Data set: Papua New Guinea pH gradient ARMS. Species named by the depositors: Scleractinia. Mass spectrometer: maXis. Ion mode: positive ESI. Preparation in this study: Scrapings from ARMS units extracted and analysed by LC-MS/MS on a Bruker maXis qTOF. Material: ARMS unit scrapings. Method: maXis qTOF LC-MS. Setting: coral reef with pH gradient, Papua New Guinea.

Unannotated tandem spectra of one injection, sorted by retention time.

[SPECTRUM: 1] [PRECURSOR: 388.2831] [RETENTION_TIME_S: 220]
m/z | height (%)
---: | ---:
101.9492 | 18
102.9544 | 20
107.9653 | 18
119.0880 | 32
124.1133 | 21
135.1180 | 21
145.0975 | 18
165.1600 | 20
166.1605 | 25
180.1406 | 19
186.9402 | 18
215.1385 | 19
350.0264 | 18
388.2861 | 100
$$$$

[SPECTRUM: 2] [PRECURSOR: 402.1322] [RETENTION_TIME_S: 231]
m/z | height (%)
---: | ---:
95.0822 | 17
132.9292 | 17
146.1013 | 20
158.9833 | 16
160.9214 | 16
174.0529 | 100
175.0552 | 16
197.0935 | 16
221.1141 | 20
226.9975 | 16
241.1087 | 19
268.0946 | 25
302.9207 | 17
305.0269 | 20
$$$$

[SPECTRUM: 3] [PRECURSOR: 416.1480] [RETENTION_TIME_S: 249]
m/z | height (%)
---: | ---:
107.0503 | 34
211.0722 | 33
224.0774 | 24
227.0275 | 21
234.1139 | 19
240.9445 | 19
250.0846 | 46
251.0898 | 37
252.0978 | 30
254.0307 | 20
267.0891 | 44
282.1103 | 100
283.1154 | 24
284.1216 | 23
$$$$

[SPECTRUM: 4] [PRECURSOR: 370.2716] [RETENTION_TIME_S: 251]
m/z | height (%)
---: | ---:
106.0735 | 12
135.1022 | 24
139.0092 | 12
147.0991 | 12
150.1269 | 12
161.1313 | 19
162.1265 | 19
163.1310 | 16
175.1542 | 11
190.1559 | 12
205.1830 | 12
231.1729 | 13
363.4385 | 13
370.2741 | 100
$$$$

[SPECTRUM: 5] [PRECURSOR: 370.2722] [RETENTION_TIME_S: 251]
m/z | height (%)
---: | ---:
108.0812 | 17
160.1108 | 20
162.1259 | 49
163.1282 | 17
171.0328 | 17
212.9405 | 21
213.8841 | 18
231.1485 | 21
237.1172 | 17
241.1365 | 17
247.9208 | 17
259.1252 | 17
313.1095 | 18
370.2763 | 100
$$$$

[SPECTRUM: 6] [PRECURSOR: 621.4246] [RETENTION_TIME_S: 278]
m/z | height (%)
---: | ---:
266.9690 | 7
288.9199 | 6
291.8977 | 7
372.8130 | 7
397.2328 | 7
405.1816 | 6
413.1768 | 7
421.8221 | 6
429.1623 | 8
430.1524 | 6
430.2958 | 100
431.2997 | 24
432.2986 | 9
494.4816 | 11
$$$$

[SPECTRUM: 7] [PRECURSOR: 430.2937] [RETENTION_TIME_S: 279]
m/z | height (%)
---: | ---:
108.0772 | 5
112.1148 | 15
162.1283 | 9
178.1559 | 5
182.1500 | 5
186.1470 | 5
190.1539 | 7
216.1718 | 5
284.0892 | 5
291.0177 | 5
326.2821 | 18
370.2726 | 40
371.2864 | 8
430.2956 | 100
$$$$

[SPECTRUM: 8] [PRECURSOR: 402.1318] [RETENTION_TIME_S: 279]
m/z | height (%)
---: | ---:
107.0493 | 7
121.0305 | 6
127.8912 | 4
146.0564 | 7
147.0419 | 4
149.0706 | 4
174.0538 | 100
175.0570 | 16
223.0746 | 5
251.0879 | 4
268.0957 | 94
269.1013 | 8
283.1708 | 4
362.1612 | 3
$$$$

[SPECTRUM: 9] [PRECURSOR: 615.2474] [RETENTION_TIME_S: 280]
m/z | height (%)
---: | ---:
133.0879 | 15
211.0919 | 14
214.1186 | 14
317.1799 | 15
370.9746 | 16
397.0623 | 15
400.0223 | 17
424.1154 | 100
425.1203 | 20
426.1184 | 14
473.9391 | 16
489.2159 | 14
548.2173 | 13
563.0602 | 14
$$$$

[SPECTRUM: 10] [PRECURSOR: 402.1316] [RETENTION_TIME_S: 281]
m/z | height (%)
---: | ---:
121.0487 | 11
147.0431 | 11
172.0677 | 11
174.0534 | 100
175.0534 | 15
197.0772 | 11
223.0705 | 18
226.0903 | 20
241.1088 | 12
268.0965 | 64
269.0955 | 19
301.1055 | 14
323.0872 | 12
337.2515 | 12
$$$$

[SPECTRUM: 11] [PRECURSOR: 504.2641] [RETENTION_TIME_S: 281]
m/z | height (%)
---: | ---:
109.1058 | 7
123.1223 | 9
163.0672 | 6
211.0195 | 6
254.1993 | 6
305.1770 | 6
381.6801 | 6
408.1916 | 6
414.1885 | 6
419.1855 | 6
467.3158 | 7
471.2347 | 8
480.2376 | 7
504.2650 | 100
$$$$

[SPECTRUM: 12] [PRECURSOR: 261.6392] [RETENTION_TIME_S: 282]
m/z | height (%)
---: | ---:
148.0494 | 61
161.0936 | 74
161.1239 | 61
166.0903 | 77
171.0383 | 61
194.0077 | 63
197.0857 | 68
199.0660 | 61
231.1398 | 62
235.0766 | 72
235.1206 | 61
239.1876 | 100
242.9482 | 80
253.1345 | 66
$$$$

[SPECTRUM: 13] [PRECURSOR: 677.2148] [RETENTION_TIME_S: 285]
m/z | height (%)
---: | ---:
107.0512 | 17
107.9642 | 18
208.1668 | 31
277.0118 | 16
305.9141 | 15
311.2070 | 14
342.0155 | 20
428.8853 | 15
434.8244 | 17
441.1512 | 17
486.8277 | 17
526.8901 | 14
596.4803 | 14
677.2184 | 100
$$$$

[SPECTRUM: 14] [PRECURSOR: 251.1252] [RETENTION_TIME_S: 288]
m/z | height (%)
---: | ---:
97.0310 | 17
97.9900 | 12
107.0865 | 15
117.0556 | 15
119.0688 | 20
121.0280 | 100
130.0474 | 13
134.8733 | 14
134.9426 | 17
135.1184 | 15
149.0582 | 78
153.0848 | 27
185.9787 | 17
195.0348 | 15
$$$$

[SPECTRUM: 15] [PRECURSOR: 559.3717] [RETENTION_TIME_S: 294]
m/z | height (%)
---: | ---:
120.0829 | 18
132.9823 | 13
191.0611 | 15
193.9937 | 13
299.1039 | 27
342.2222 | 13
355.2220 | 15
359.2242 | 13
361.6538 | 14
385.1506 | 20
399.2742 | 13
457.4901 | 14
557.2026 | 25
559.3784 | 100
$$$$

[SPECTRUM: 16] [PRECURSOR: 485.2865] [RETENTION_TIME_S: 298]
m/z | height (%)
---: | ---:
58.9574 | 9
121.0358 | 6
121.0971 | 6
129.0576 | 7
181.0774 | 7
283.9554 | 5
303.0569 | 5
310.8709 | 6
331.1797 | 6
342.9299 | 7
398.1779 | 7
399.1754 | 6
423.2258 | 8
485.2877 | 100
$$$$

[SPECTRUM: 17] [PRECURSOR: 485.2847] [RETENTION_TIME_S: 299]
m/z | height (%)
---: | ---:
101.0053 | 80
169.0866 | 75
181.0826 | 77
191.1300 | 74
238.8984 | 72
249.0412 | 71
249.9057 | 100
300.8918 | 78
333.1927 | 86
358.8852 | 77
368.1704 | 77
391.1441 | 72
423.0455 | 78
449.2146 | 97
$$$$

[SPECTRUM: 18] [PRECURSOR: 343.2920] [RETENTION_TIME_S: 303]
m/z | height (%)
---: | ---:
105.0347 | 16
123.1134 | 15
135.0811 | 14
141.0698 | 14
146.1134 | 15
152.1428 | 12
152.9442 | 16
170.0763 | 14
181.1010 | 15
183.1726 | 23
186.9540 | 16
240.2300 | 100
241.2331 | 21
247.1598 | 20
$$$$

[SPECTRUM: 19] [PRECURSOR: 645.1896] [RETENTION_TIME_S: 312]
m/z | height (%)
---: | ---:
147.0027 | 6
158.9536 | 5
237.0746 | 8
288.9131 | 7
358.8737 | 8
396.1864 | 5
449.8305 | 6
459.3353 | 6
515.2161 | 6
527.1470 | 6
535.1370 | 6
581.2112 | 6
609.7265 | 6
645.1921 | 100
$$$$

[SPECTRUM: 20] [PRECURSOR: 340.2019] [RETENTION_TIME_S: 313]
m/z | height (%)
---: | ---:
105.0673 | 9
115.0082 | 8
119.0848 | 10
130.0856 | 100
131.0887 | 16
139.0278 | 8
149.0121 | 10
151.0182 | 9
162.9426 | 8
188.9184 | 9
229.8794 | 9
233.9041 | 7
245.0181 | 10
250.7995 | 8
$$$$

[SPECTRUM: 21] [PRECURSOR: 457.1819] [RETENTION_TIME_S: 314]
m/z | height (%)
---: | ---:
107.9675 | 14
148.1110 | 58
153.0919 | 16
158.9634 | 15
170.1159 | 100
192.9471 | 14
213.0363 | 14
266.1713 | 51
273.1894 | 14
280.1643 | 17
293.1261 | 14
305.2428 | 15
439.3766 | 17
457.1828 | 24
$$$$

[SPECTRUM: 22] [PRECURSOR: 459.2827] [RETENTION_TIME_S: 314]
m/z | height (%)
---: | ---:
97.0633 | 19
125.0941 | 10
133.0884 | 10
134.0950 | 10
148.1101 | 80
149.1129 | 29
170.1158 | 100
194.1191 | 11
196.1376 | 11
210.0934 | 11
266.1759 | 44
298.1721 | 10
343.1464 | 10
457.1957 | 10
$$$$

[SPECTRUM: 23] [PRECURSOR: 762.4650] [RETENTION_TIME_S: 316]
m/z | height (%)
---: | ---:
121.0835 | 5
180.0952 | 6
196.1319 | 100
198.1371 | 7
217.1017 | 6
323.1510 | 5
370.3568 | 11
447.8307 | 5
553.1759 | 5
603.3433 | 6
745.4448 | 29
746.4365 | 14
748.4577 | 5
762.4734 | 12
$$$$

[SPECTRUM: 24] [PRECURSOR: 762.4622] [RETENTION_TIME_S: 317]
m/z | height (%)
---: | ---:
196.1317 | 100
197.0293 | 16
197.1299 | 14
243.9387 | 14
273.1859 | 15
341.2870 | 18
408.2376 | 21
550.8334 | 15
551.4595 | 15
599.4844 | 20
617.4911 | 18
653.5077 | 21
707.5502 | 25
745.4417 | 33
$$$$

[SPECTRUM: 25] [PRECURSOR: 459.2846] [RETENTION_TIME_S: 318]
m/z | height (%)
---: | ---:
103.0576 | 10
107.9655 | 11
114.1269 | 100
114.1497 | 11
131.0499 | 66
159.1166 | 11
170.1176 | 22
193.0496 | 12
237.1265 | 11
240.9048 | 12
280.1046 | 11
292.1593 | 12
300.1581 | 46
372.2634 | 11
$$$$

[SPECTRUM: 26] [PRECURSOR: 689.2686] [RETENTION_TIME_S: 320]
m/z | height (%)
---: | ---:
179.0632 | 8
179.0898 | 13
350.8873 | 8
391.2257 | 8
415.8949 | 9
418.8672 | 9
495.2820 | 8
495.3573 | 10
584.2078 | 8
613.2460 | 10
627.1808 | 17
629.1932 | 8
687.3743 | 10
689.2730 | 100
$$$$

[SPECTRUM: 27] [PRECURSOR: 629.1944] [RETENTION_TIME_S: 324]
m/z | height (%)
---: | ---:
187.1116 | 7
217.0312 | 6
222.1064 | 6
253.1368 | 5
271.1828 | 6
388.9729 | 5
402.1495 | 6
405.2646 | 5
408.1182 | 5
417.2390 | 5
515.4629 | 5
519.0160 | 6
617.6622 | 5
629.1953 | 100
$$$$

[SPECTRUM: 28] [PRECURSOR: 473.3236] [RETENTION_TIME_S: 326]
m/z | height (%)
---: | ---:
132.9616 | 9
132.9869 | 9
175.1463 | 10
190.0061 | 12
191.0308 | 11
201.1661 | 10
227.1719 | 9
229.0596 | 11
235.0929 | 12
268.2093 | 12
271.0426 | 10
332.1505 | 11
413.2940 | 10
473.3239 | 100
$$$$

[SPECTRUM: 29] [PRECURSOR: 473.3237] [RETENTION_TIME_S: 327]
m/z | height (%)
---: | ---:
130.9977 | 14
164.0217 | 12
169.0943 | 15
254.1202 | 19
279.1895 | 13
281.0816 | 13
337.1859 | 14
359.0848 | 13
362.1991 | 13
363.1846 | 13
388.1151 | 14
411.2373 | 13
471.3105 | 13
473.3219 | 100
$$$$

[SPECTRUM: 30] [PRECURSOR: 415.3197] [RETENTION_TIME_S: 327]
m/z | height (%)
---: | ---:
96.0923 | 36
109.0968 | 35
121.1005 | 35
123.1188 | 39
145.0999 | 73
147.1133 | 45
161.1334 | 79
185.1309 | 38
203.1757 | 47
230.1967 | 42
241.1931 | 40
269.2208 | 48
339.3053 | 53
351.3045 | 100
$$$$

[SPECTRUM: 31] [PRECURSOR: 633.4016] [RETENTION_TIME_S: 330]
m/z | height (%)
---: | ---:
128.1054 | 10
148.1104 | 100
149.1148 | 17
156.1013 | 18
256.2021 | 4
261.1539 | 3
283.2127 | 6
303.2074 | 7
331.1998 | 5
332.2047 | 6
458.2999 | 4
458.3327 | 3
459.4243 | 4
588.3346 | 4
$$$$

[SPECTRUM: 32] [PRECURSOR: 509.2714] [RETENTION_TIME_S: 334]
m/z | height (%)
---: | ---:
163.0719 | 7
221.0607 | 7
230.1477 | 8
239.8953 | 7
280.9306 | 8
291.1255 | 7
334.8902 | 7
338.1980 | 10
349.1072 | 7
373.8579 | 7
416.0691 | 7
445.7230 | 7
507.2488 | 8
509.2722 | 100
$$$$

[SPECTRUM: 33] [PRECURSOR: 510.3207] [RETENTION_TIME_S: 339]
m/z | height (%)
---: | ---:
105.0674 | 19
115.0381 | 18
170.1127 | 18
183.0965 | 16
195.1318 | 18
262.9162 | 18
280.8644 | 19
311.8993 | 19
319.2174 | 16
360.2054 | 20
387.1859 | 19
391.1789 | 30
450.3053 | 42
510.3228 | 100
$$$$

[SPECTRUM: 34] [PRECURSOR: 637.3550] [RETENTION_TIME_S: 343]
m/z | height (%)
---: | ---:
116.0518 | 12
143.0406 | 12
158.9606 | 12
170.0189 | 13
247.1656 | 11
365.1037 | 78
366.1109 | 14
376.7649 | 12
437.1978 | 11
440.2523 | 11
482.2229 | 11
518.1684 | 11
544.8146 | 11
637.3533 | 100
$$$$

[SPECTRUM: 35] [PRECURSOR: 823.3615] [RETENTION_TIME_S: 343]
m/z | height (%)
---: | ---:
260.9315 | 6
409.1964 | 8
602.2288 | 5
604.8837 | 5
625.0190 | 5
642.4488 | 5
643.2097 | 100
643.4631 | 7
644.2124 | 31
645.6459 | 5
647.7209 | 5
684.2498 | 7
706.7972 | 6
820.3757 | 5
$$$$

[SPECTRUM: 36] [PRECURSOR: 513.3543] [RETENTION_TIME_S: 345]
m/z | height (%)
---: | ---:
187.1470 | 6
203.1759 | 6
205.0143 | 6
298.1868 | 7
341.2426 | 6
345.1618 | 7
378.1066 | 7
381.1856 | 7
381.2245 | 8
393.9028 | 7
419.9958 | 7
510.3022 | 9
511.3313 | 6
513.3544 | 100
$$$$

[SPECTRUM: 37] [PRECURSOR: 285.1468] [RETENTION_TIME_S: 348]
m/z | height (%)
---: | ---:
115.0563 | 24
141.0689 | 39
153.0657 | 32
154.0758 | 35
155.0857 | 38
157.0613 | 27
159.0771 | 38
165.0679 | 30
166.0753 | 42
167.0813 | 30
196.0871 | 33
211.1087 | 55
225.1268 | 100
256.1084 | 45
$$$$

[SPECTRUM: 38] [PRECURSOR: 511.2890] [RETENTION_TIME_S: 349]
m/z | height (%)
---: | ---:
137.1332 | 6
161.1282 | 7
173.1366 | 8
184.9507 | 8
220.9332 | 8
259.2014 | 8
290.9757 | 6
298.1899 | 7
329.0156 | 7
349.0696 | 7
381.1852 | 6
428.2293 | 11
509.2816 | 7
511.2867 | 100
$$$$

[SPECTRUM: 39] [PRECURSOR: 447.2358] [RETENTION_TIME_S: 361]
m/z | height (%)
---: | ---:
145.0951 | 4
158.9306 | 5
193.1184 | 4
241.1949 | 5
369.2036 | 17
370.1998 | 8
371.1769 | 5
387.2112 | 11
389.2323 | 4
398.8082 | 4
429.2246 | 100
430.2280 | 18
431.2286 | 8
447.2343 | 18
$$$$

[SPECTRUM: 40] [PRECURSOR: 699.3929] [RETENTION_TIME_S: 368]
m/z | height (%)
---: | ---:
226.9497 | 12
243.9382 | 11
325.1794 | 11
336.2614 | 11
523.2950 | 11
562.3112 | 11
575.3519 | 20
576.3765 | 16
597.3503 | 100
598.3574 | 39
623.3990 | 11
676.3917 | 13
690.3605 | 14
699.3890 | 65
$$$$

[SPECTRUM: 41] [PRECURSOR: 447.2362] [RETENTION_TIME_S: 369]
m/z | height (%)
---: | ---:
95.0882 | 12
112.1092 | 11
181.0770 | 10
214.1155 | 12
233.0345 | 12
273.1534 | 11
293.0444 | 11
310.1549 | 12
337.0382 | 10
339.1913 | 12
341.2147 | 23
341.2543 | 10
387.2135 | 31
447.2397 | 100
$$$$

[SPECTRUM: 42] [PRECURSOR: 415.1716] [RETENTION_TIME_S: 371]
m/z | height (%)
---: | ---:
98.9751 | 18
115.0400 | 20
121.0221 | 22
121.0632 | 18
125.0574 | 23
133.0627 | 42
144.0564 | 21
147.0867 | 25
147.1181 | 21
149.0585 | 19
150.1260 | 100
151.1304 | 19
239.1406 | 26
241.1595 | 24
$$$$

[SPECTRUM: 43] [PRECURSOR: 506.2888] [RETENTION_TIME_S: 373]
m/z | height (%)
---: | ---:
137.0959 | 8
195.0894 | 7
216.9429 | 8
233.0914 | 7
236.9141 | 9
289.1520 | 10
307.2375 | 8
390.3434 | 7
398.1857 | 7
417.1814 | 7
446.2625 | 100
447.2690 | 31
448.2695 | 11
506.2831 | 43
$$$$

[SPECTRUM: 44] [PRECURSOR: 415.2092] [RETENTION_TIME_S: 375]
m/z | height (%)
---: | ---:
93.0690 | 6
115.0722 | 10
123.0449 | 5
132.1046 | 5
135.1366 | 7
155.0384 | 7
161.0907 | 6
190.1623 | 6
195.0288 | 6
204.0980 | 6
233.0799 | 6
256.2020 | 6
373.1891 | 7
415.2083 | 100
$$$$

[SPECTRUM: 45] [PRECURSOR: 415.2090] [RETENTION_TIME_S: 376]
m/z | height (%)
---: | ---:
99.0444 | 19
135.1155 | 20
150.1265 | 36
156.9795 | 19
171.0428 | 21
173.0110 | 21
209.0950 | 24
239.0728 | 20
264.1788 | 20
283.0895 | 21
311.8985 | 23
345.2209 | 19
354.1077 | 19
415.2068 | 100
$$$$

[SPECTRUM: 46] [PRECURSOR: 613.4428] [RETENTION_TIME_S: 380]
m/z | height (%)
---: | ---:
95.0898 | 10
143.1418 | 26
186.1126 | 11
195.1711 | 16
226.2138 | 100
227.2128 | 11
290.1514 | 10
293.1730 | 10
296.2513 | 10
402.8159 | 10
429.2595 | 38
430.2550 | 15
581.4141 | 11
613.4404 | 66
$$$$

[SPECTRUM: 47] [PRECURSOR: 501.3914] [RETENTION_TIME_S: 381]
m/z | height (%)
---: | ---:
146.0337 | 6
184.1126 | 6
210.1408 | 6
282.9018 | 6
284.1820 | 9
293.9504 | 6
295.9157 | 6
314.1307 | 6
333.3328 | 6
389.2592 | 7
402.8119 | 6
445.2694 | 13
499.3928 | 8
501.3893 | 100
$$$$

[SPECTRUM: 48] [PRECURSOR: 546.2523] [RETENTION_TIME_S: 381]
m/z | height (%)
---: | ---:
140.9607 | 4
209.0949 | 3
209.1352 | 3
299.1117 | 5
313.2142 | 3
337.0421 | 3
354.2123 | 4
428.2488 | 4
429.2705 | 3
438.8499 | 3
448.2182 | 4
449.2261 | 4
450.2107 | 4
546.2504 | 100
$$$$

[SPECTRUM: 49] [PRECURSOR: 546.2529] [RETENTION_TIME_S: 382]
m/z | height (%)
---: | ---:
135.1158 | 5
137.0963 | 6
159.0638 | 5
159.1140 | 4
159.9938 | 6
222.0474 | 5
234.1385 | 5
246.9283 | 7
379.2109 | 5
380.8947 | 4
428.2533 | 12
431.2747 | 4
488.2879 | 13
546.2540 | 100
$$$$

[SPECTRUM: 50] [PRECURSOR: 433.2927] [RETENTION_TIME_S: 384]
m/z | height (%)
---: | ---:
107.9633 | 10
143.0837 | 11
167.0685 | 10
169.0448 | 11
175.1144 | 11
181.0393 | 11
202.9481 | 9
269.1811 | 18
328.1253 | 10
332.1645 | 10
375.2295 | 12
387.1621 | 10
415.2839 | 12
433.2922 | 100
$$$$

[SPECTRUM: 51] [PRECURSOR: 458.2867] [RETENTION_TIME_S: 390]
m/z | height (%)
---: | ---:
147.1153 | 19
158.9652 | 9
160.1191 | 10
170.9956 | 10
188.0679 | 14
222.0436 | 10
311.2160 | 49
313.1785 | 9
317.2065 | 10
329.1053 | 9
336.1542 | 10
383.2974 | 11
456.3084 | 21
458.2855 | 100
$$$$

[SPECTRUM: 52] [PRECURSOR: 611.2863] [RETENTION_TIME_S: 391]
m/z | height (%)
---: | ---:
142.9285 | 14
189.0435 | 14
236.9200 | 17
240.1906 | 14
308.1378 | 14
340.0075 | 16
354.0281 | 14
381.2429 | 20
382.0244 | 17
385.1755 | 15
416.8071 | 16
516.2511 | 17
538.2606 | 37
611.2830 | 100
$$$$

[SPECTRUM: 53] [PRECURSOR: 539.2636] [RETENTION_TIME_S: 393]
m/z | height (%)
---: | ---:
146.0987 | 11
158.9630 | 12
211.1461 | 11
217.0746 | 9
228.9323 | 9
260.0448 | 16
364.6601 | 11
404.1872 | 10
451.4806 | 12
471.0691 | 10
522.2716 | 13
537.2779 | 12
537.3840 | 9
539.2650 | 100
$$$$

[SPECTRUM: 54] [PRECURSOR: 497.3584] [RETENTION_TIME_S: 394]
m/z | height (%)
---: | ---:
104.1085 | 16
155.0504 | 12
210.1813 | 13
226.1464 | 15
233.1007 | 13
343.1936 | 15
353.2953 | 13
371.2186 | 14
405.1000 | 13
409.2958 | 15
434.2025 | 13
435.1971 | 12
453.1483 | 13
497.3589 | 100
$$$$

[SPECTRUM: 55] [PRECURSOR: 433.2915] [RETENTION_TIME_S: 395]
m/z | height (%)
---: | ---:
109.1013 | 8
166.0861 | 10
178.9722 | 8
182.1197 | 8
207.0165 | 8
247.0622 | 8
249.0306 | 9
261.1435 | 8
316.8561 | 8
351.1624 | 8
359.2540 | 12
417.2711 | 9
431.2399 | 9
433.2931 | 100
$$$$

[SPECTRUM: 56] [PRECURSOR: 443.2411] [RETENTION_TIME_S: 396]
m/z | height (%)
---: | ---:
121.0988 | 14
123.1176 | 13
133.1036 | 13
147.1149 | 14
160.1195 | 14
163.1456 | 13
185.1296 | 13
201.1685 | 16
211.0885 | 13
219.1777 | 16
341.1679 | 13
425.2221 | 19
426.2281 | 16
443.2404 | 100
$$$$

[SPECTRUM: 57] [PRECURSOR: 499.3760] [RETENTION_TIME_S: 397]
m/z | height (%)
---: | ---:
133.0326 | 10
133.0824 | 11
144.1031 | 9
218.1324 | 9
236.1505 | 88
238.1583 | 10
292.0605 | 9
347.2101 | 10
433.2572 | 10
439.2055 | 9
443.2480 | 13
483.3790 | 9
497.3622 | 17
499.3760 | 100
$$$$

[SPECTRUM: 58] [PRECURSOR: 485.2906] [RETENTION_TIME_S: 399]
m/z | height (%)
---: | ---:
150.0608 | 10
248.1022 | 17
266.1430 | 11
281.1843 | 13
317.2145 | 11
335.2618 | 11
365.2118 | 11
418.0445 | 11
419.8817 | 12
425.2287 | 11
426.2718 | 11
427.2832 | 13
438.8631 | 15
485.2885 | 100
$$$$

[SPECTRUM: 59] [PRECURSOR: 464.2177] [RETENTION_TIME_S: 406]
m/z | height (%)
---: | ---:
138.0557 | 12
139.0710 | 12
145.1024 | 11
172.1277 | 12
186.0510 | 18
197.1357 | 11
250.1750 | 46
319.2240 | 46
369.2090 | 15
396.2142 | 19
402.2285 | 15
428.2675 | 12
462.2584 | 16
464.2185 | 100
$$$$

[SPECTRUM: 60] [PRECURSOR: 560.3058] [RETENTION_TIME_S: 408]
m/z | height (%)
---: | ---:
143.0824 | 26
153.0747 | 16
191.0857 | 16
202.0618 | 15
211.1458 | 27
227.0578 | 17
235.1443 | 20
271.1650 | 21
290.1658 | 15
309.1174 | 100
310.1190 | 26
317.1051 | 15
327.1251 | 52
345.1381 | 21
$$$$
